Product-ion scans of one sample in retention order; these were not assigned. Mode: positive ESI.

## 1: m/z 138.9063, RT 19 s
-----
  (121.0395,20)
  (95.0603,4)
  (93.0447,3)
  (80.9480,100)
-----

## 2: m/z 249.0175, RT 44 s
-----
  (239.0339,100)
  (232.0793,3)
  (221.0231,19)
  (220.0811,3)
  (206.0989,2)
  (192.9101,2)
  (190.0578,2)
  (136.0755,3)
  (102.9706,2)
  (84.9599,16)
  (73.1009,1)
  (70.0655,2)
-----

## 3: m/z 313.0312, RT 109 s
-----
  (313.0300,100)
  (278.1567,8)
  (253.9823,83)
  (252.9788,14)
  (186.1736,6)
  (173.1854,6)
  (173.0663,24)
  (163.1122,8)
  (135.0802,27)
  (61.0591,9)
  (61.0534,7)
  (60.0561,55)
-----

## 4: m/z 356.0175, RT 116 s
-----
  (323.9913,100)
  (281.9692,43)
  (243.0753,29)
  (201.0530,46)
  (198.9953,8)
  (124.0861,10)
  (67.0521,7)
  (60.0561,6)
  (51.9996,5)
-----

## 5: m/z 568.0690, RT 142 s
-----
  (443.4948,7)
  (427.9204,7)
  (321.9934,53)
  (279.9713,24)
  (247.0837,7)
  (246.0984,22)
  (244.0827,100)
  (243.0752,12)
  (233.1648,7)
  (227.0570,10)
  (202.0611,59)
  (201.0533,15)
  (164.1599,7)
  (124.8511,6)
-----

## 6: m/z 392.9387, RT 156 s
-----
  (392.9385,18)
  (333.8907,100)
  (332.8876,21)
  (312.0222,13)
  (311.0149,7)
  (269.9996,4)
  (268.9937,3)
  (252.9747,9)
  (251.9695,4)
  (230.0988,3)
  (172.0587,2)
  (81.0530,1)
  (80.0496,2)
  (61.0594,8)
  (61.0531,8)
  (60.0561,82)
-----

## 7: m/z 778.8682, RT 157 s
-----
  (391.9362,13)
  (389.9379,54)
  (387.9397,14)
  (332.8873,15)
  (330.8897,61)
  (328.8920,15)
  (311.0197,7)
  (310.0118,4)
  (309.0218,6)
  (308.0139,5)
  (265.9922,1)
  (251.9714,2)
  (249.9747,2)
  (229.0955,2)
  (60.0560,100)
-----

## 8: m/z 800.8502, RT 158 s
-----
  (684.5067,3)
  (526.2924,3)
  (429.9307,11)
  (413.9187,25)
  (411.9200,100)
  (409.9219,25)
  (331.9969,3)
  (329.9940,4)
  (313.2072,2)
  (287.9729,3)
  (91.8641,2)
-----

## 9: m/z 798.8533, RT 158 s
-----
  (569.8356,7)
  (429.9312,9)
  (427.9299,12)
  (411.9200,98)
  (409.9221,100)
  (331.0025,6)
  (329.9957,14)
  (287.9750,8)
  (268.8051,6)
  (259.8127,6)
  (70.8816,5)
-----

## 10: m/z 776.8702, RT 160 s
-----
  (693.6664,1)
  (389.9381,41)
  (389.8875,2)
  (388.9434,1)
  (387.9400,39)
  (330.8898,50)
  (328.8918,49)
  (311.0194,5)
  (310.0121,3)
  (309.0215,11)
  (308.0136,7)
  (290.9903,1)
  (251.9721,1)
  (229.0956,1)
  (139.0980,1)
  (60.0560,100)
-----

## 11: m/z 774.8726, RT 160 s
-----
  (649.8087,4)
  (487.6538,4)
  (429.3630,5)
  (387.9397,80)
  (328.8920,89)
  (309.0218,14)
  (308.0149,5)
  (87.9938,4)
  (60.0560,100)
-----

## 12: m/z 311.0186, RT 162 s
-----
  (311.0194,100)
  (293.9926,6)
  (268.9980,71)
  (251.9829,3)
  (251.8482,6)
  (230.1011,10)
  (213.0766,9)
  (188.0825,17)
  (123.0753,3)
  (122.0718,4)
  (110.9611,3)
  (70.0651,3)
  (60.0561,6)
  (57.9816,2)
  (57.9350,2)
-----

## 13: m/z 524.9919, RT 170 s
-----
  (506.9791,15)
  (256.1401,39)
  (239.1145,25)
  (221.1023,10)
  (197.0920,32)
  (136.0503,7)
  (135.0666,100)
  (93.0447,5)
  (90.9960,5)
  (60.0559,11)
  (58.0632,4)
-----

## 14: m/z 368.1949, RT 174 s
-----
  (368.2001,100)
  (266.0200,8)
  (237.1104,11)
  (86.0963,7)
  (85.0846,6)
  (72.0813,7)
  (70.0654,10)
  (65.0640,5)
  (62.9455,5)
  (57.8966,5)
-----

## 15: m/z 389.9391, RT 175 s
-----
  (389.9382,15)
  (330.8900,100)
  (311.0198,5)
  (310.0122,3)
  (309.0216,6)
  (308.0138,3)
  (268.9978,2)
  (267.9896,1)
  (267.0006,2)
  (265.9925,1)
  (251.9715,5)
  (249.9739,5)
  (229.0970,2)
  (171.0555,3)
  (80.0497,2)
  (60.0561,77)
-----

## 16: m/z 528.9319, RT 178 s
-----
  (510.9235,4)
  (286.0610,4)
  (280.1370,16)
  (278.1215,3)
  (278.0928,17)
  (263.1133,5)
  (263.0879,3)
  (260.0828,20)
  (243.0547,100)
  (239.7846,3)
  (221.0898,7)
  (221.0690,4)
  (207.0545,8)
  (201.0337,7)
  (178.0610,7)
  (177.0746,6)
  (135.0664,17)
  (134.0583,6)
  (127.0081,3)
  (93.0449,4)
  (86.0351,11)
  (72.8878,2)
  (60.0561,18)
  (53.9632,2)
-----

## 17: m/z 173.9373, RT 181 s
-----
  (173.9373,100)
  (156.0674,1)
  (146.0599,2)
  (145.9425,3)
  (119.0589,1)
  (118.9309,2)
  (118.0651,16)
  (94.9313,2)
  (83.0367,30)
-----

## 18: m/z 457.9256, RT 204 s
-----
  (457.9262,11)
  (287.1358,13)
  (258.1096,12)
  (207.0855,100)
  (191.8300,6)
  (175.0590,7)
  (86.0965,21)
  (74.9241,6)
  (72.9546,5)
  (60.0560,8)
-----

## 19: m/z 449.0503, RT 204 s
-----
  (449.0525,11)
  (259.0938,100)
  (247.9108,2)
  (247.0939,8)
  (241.0853,3)
  (231.0989,4)
  (230.1208,2)
  (216.0887,5)
  (214.0721,8)
  (189.0772,24)
  (95.9216,2)
  (94.0289,4)
  (86.0967,3)
  (78.9445,2)
  (72.0807,2)
  (60.0561,4)
-----

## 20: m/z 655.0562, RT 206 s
-----
  (508.9860,3)
  (368.1960,1)
  (351.1667,5)
  (284.1251,1)
  (258.1459,23)
  (246.1460,6)
  (241.1195,25)
  (229.1196,100)
  (228.1106,2)
  (227.1047,1)
  (217.1192,1)
  (211.0851,2)
  (199.0977,6)
  (191.1048,4)
  (187.0974,4)
  (185.0820,1)
  (179.1037,18)
  (178.0964,3)
  (177.0882,6)
  (175.0976,5)
  (163.0979,2)
  (146.0711,1)
  (137.0821,1)
  (134.0711,1)
  (120.0558,1)
  (96.0553,1)
  (94.0286,1)
  (84.0557,3)
  (80.0496,2)
  (60.0561,4)
-----

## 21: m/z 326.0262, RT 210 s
-----
  (309.1783,3)
  (308.9801,8)
  (296.9807,13)
  (292.1517,2)
  (283.0012,2)
  (275.1264,2)
  (273.1089,3)
  (272.9699,8)
  (266.9588,12)
  (261.1089,2)
  (255.9894,2)
  (251.8475,2)
  (250.1299,1)
  (245.0911,10)
  (244.9751,4)
  (238.9635,3)
  (228.0634,4)
  (226.9635,2)
  (216.0636,1)
  (205.1081,1)
  (202.0847,18)
  (201.0771,2)
  (176.0816,2)
  (173.9372,23)
  (172.9427,3)
  (171.9392,100)
  (153.0772,2)
  (145.9599,2)
  (138.0663,2)
  (136.0504,2)
  (94.0287,5)
  (86.0350,1)
  (83.0368,6)
  (75.0636,2)
  (74.0603,2)
  (60.0561,8)
-----

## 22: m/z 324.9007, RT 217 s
-----
  (324.9012,8)
  (280.8745,3)
  (259.0936,1)
  (251.8477,28)
  (246.0948,1)
  (203.0887,2)
  (173.9373,3)
  (171.9393,24)
  (94.0288,2)
  (83.0366,1)
  (74.0603,100)
  (60.0560,2)
  (56.0500,3)
-----

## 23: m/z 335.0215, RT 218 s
-----
  (318.1302,27)
  (307.1611,3)
  (301.1034,3)
  (293.1355,6)
  (290.1361,3)
  (275.1248,8)
  (273.1092,5)
  (261.1102,3)
  (258.0988,5)
  (251.8475,2)
  (248.1139,12)
  (246.0992,3)
  (238.1284,3)
  (232.1180,4)
  (231.0872,2)
  (221.1035,4)
  (214.1308,3)
  (207.0739,2)
  (204.0766,10)
  (190.0495,2)
  (188.9658,4)
  (178.0980,2)
  (176.0815,6)
  (173.9369,60)
  (172.9424,3)
  (171.9390,60)
  (162.0548,4)
  (154.0845,4)
  (145.9599,2)
  (138.0663,3)
  (105.0335,6)
  (98.9696,2)
  (94.0286,4)
  (86.0349,7)
  (83.0367,4)
  (60.0561,100)
-----

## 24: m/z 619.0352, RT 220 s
-----
  (591.1295,3)
  (490.3667,3)
  (478.4511,3)
  (474.9062,2)
  (258.1458,10)
  (256.1314,12)
  (246.1461,3)
  (241.1195,25)
  (239.1039,8)
  (229.1196,100)
  (227.1039,3)
  (199.0960,3)
  (160.0865,5)
  (152.8152,3)
  (148.0865,16)
  (60.8939,3)
  (52.9971,2)
-----

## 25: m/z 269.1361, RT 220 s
-----
  (269.1357,100)
  (252.0076,8)
  (251.8474,31)
  (251.0005,5)
  (225.8688,11)
  (197.1143,8)
  (170.0835,12)
  (146.9500,9)
  (144.9521,8)
  (94.0287,1)
  (50.0476,1)
-----

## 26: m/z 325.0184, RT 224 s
-----
  (295.9888,2)
  (290.1370,1)
  (282.0065,1)
  (280.8745,3)
  (273.1092,2)
  (271.0944,1)
  (265.9625,2)
  (261.1093,4)
  (259.0930,4)
  (251.8477,19)
  (247.0929,2)
  (246.0954,3)
  (244.0819,1)
  (203.0878,3)
  (203.0688,1)
  (202.0597,1)
  (191.0928,1)
  (189.0780,1)
  (188.9650,2)
  (181.1075,2)
  (176.0824,2)
  (173.9369,14)
  (171.9392,100)
  (145.9597,1)
  (94.0289,2)
  (90.9423,1)
  (86.0350,2)
  (83.0367,6)
  (74.0603,72)
  (60.0560,7)
  (56.0499,3)
-----

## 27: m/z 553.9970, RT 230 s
-----
  (547.1562,4)
  (409.0429,26)
  (407.0481,21)
  (383.0659,50)
  (381.0667,41)
  (366.0372,12)
  (364.0400,9)
  (346.0261,3)
  (262.0939,27)
  (236.1143,93)
  (236.0901,4)
  (219.0881,51)
  (210.1346,33)
  (193.1083,62)
  (191.0932,7)
  (176.0818,100)
  (173.9372,8)
  (171.9392,10)
  (164.0817,43)
  (150.0652,4)
  (148.0871,7)
  (91.8639,3)
  (86.0429,3)
-----

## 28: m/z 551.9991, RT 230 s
-----
  (407.0456,39)
  (381.0666,87)
  (364.0414,23)
  (262.0934,24)
  (236.1142,89)
  (219.0877,45)
  (210.1350,23)
  (193.1085,53)
  (191.0932,14)
  (176.0815,100)
  (171.9393,16)
  (164.0816,43)
  (127.8358,6)
  (127.0606,6)
  (109.9993,6)
  (57.9703,6)
  (53.9004,5)
-----

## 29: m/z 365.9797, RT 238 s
-----
  (335.1570,10)
  (309.1790,12)
  (292.1512,6)
  (275.1238,5)
  (267.1568,5)
  (256.1305,15)
  (251.8479,43)
  (249.8495,19)
  (249.7465,4)
  (239.1040,8)
  (180.1748,8)
  (173.9372,50)
  (171.9393,100)
  (168.0825,6)
  (111.9915,4)
  (86.0966,5)
  (83.0366,6)
  (72.0563,3)
  (60.0560,12)
  (51.0636,3)
-----

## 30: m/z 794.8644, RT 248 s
-----
  (771.9760,2)
  (582.2635,2)
  (548.5717,2)
  (445.3628,2)
  (272.0607,2)
  (258.1460,20)
  (246.1458,6)
  (245.1349,3)
  (241.1199,20)
  (229.1197,100)
  (199.0973,7)
  (191.1040,7)
  (187.0974,5)
  (185.0835,2)
  (179.1037,14)
  (178.0963,2)
  (177.0880,5)
  (175.0974,3)
  (137.0819,2)
  (122.0714,4)
  (84.0560,3)
  (70.0210,2)
  (69.8821,2)
  (60.0561,3)
-----

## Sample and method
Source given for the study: environmental samples
Mass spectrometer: Q Exactive
Run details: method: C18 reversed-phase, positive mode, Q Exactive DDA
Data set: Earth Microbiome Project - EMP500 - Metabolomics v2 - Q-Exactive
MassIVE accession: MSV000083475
